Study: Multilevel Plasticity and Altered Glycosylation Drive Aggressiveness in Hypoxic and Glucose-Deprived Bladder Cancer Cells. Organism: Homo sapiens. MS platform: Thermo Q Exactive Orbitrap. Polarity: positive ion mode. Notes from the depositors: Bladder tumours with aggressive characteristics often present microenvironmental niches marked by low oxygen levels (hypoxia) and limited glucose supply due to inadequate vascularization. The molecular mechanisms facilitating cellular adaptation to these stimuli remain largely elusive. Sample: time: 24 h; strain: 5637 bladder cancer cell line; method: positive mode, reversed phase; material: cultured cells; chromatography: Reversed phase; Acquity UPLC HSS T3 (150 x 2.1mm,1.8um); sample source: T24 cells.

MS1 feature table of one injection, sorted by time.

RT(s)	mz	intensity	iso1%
89	149.0717	6.2e4	-
89	229.8929	5.8e4	-
90	99.0141	2.8e5	-
90	99.0340	9.2e4	-
90	245.9478	6.9e4	-
90	159.9653	5.9e4	-
91	148.0184	2.2e5	-
91	191.0237	9.8e4	-
91	195.9246	9.1e4	-
91	124.0761	8.3e4	-
91	157.0111	7.4e4	-
91	139.0942	6.5e4	-
92	136.0163	2.1e5	-
92	179.1178	1.8e5	-
92	275.8996	1.5e5	-
92	249.1848	9.9e4	-
94	244.9467	1.1e5	-
94	177.1024	9.0e4	-
94	120.0295	6.2e4	-
94	175.1118	5.4e4	-
95	141.9645	1.3e5	-
95	109.0226	1.2e5	-
95	347.8173	1.1e5	-
95	197.1537	9.1e4	-
95	99.5129	8.6e4	-
95	149.9529	8.2e4	-
95	180.9599	7.0e4	-
96	164.1071	1.2e5	-
96	109.0764	7.7e4	-
96	90.0749	6.5e4	-
96	149.1172	6.4e4	-
98	169.9977	1.8e5	-
98	173.0785	1.5e5	-
98	87.0047	1.4e5	-
98	151.0965	1.2e5	-
98	162.9737	1.2e5	-
98	172.9966	1.2e5	-
99	99.0142	3.3e5	-
99	121.0289	2.9e5	-
99	108.0009	6.9e4	-
99	114.0592	6.2e4	-
100	135.9807	1.9e5	-
100	113.9973	1.5e5	-
100	113.9327	1.4e5	-
100	83.0395	8.2e4	-
100	171.1019	8.1e4	-
100	164.1151	6.4e4	-
100	237.1846	5.5e4	-
101	211.1691	5.4e4	-
103	90.0090	2.0e5	-
103	113.9569	1.8e5	-
103	176.0319	1.1e5	-
103	98.5160	7.3e4	-
103	141.9487	7.1e4	-
104	149.0598	1.8e5	-
104	131.0491	1.6e5	-
104	195.1379	7.4e4	-
104	102.0223	6.3e4	-
104	136.0393	5.9e4	-
104	325.9208	5.3e4	-
105	136.0116	1.9e5	-
105	98.5157	8.1e4	-
105	114.0964	5.9e4	-
105	114.0862	5.7e4	-
106	136.0166	2.4e5	-
106	136.0306	2.4e5	-
106	113.9706	2.1e5	-
106	109.0225	1.8e5	-
106	246.9356	1.2e5	-
106	249.9701	6.1e4	-
108	248.9006	2.7e5	-
108	149.0296	6.7e4	-
108	109.0764	5.9e4	-
109	130.9775	1.6e5	-
109	172.0185	1.0e5	-
109	150.9511	1.0e5	-
109	168.1244	6.7e4	-
109	164.1265	5.3e4	-
110	110.5221	3.1e5	-
110	128.1435	2.3e5	-
110	113.9598	1.6e5	-
110	208.9548	1.1e5	-
110	160.9868	8.9e4	-
110	176.9594	8.1e4	-
110	190.1590	6.4e4	-
112	242.0345	6.7e4	-
112	258.0648	6.2e4	-
112	115.9682	5.8e4	-
112	161.0120	5.6e4	-
113	214.0399	1.5e5	-
113	135.1016	9.4e4	-
114	167.9820	7.1e4	-
114	169.9898	6.9e4	-
115	239.1489	1.1e5	-
115	204.0447	9.0e4	-
115	137.9985	8.0e4	-
117	260.9242	2.5e5	-
117	709.9338	1.7e5	-
117	300.2016	1.1e5	-
117	129.0547	8.5e4	-
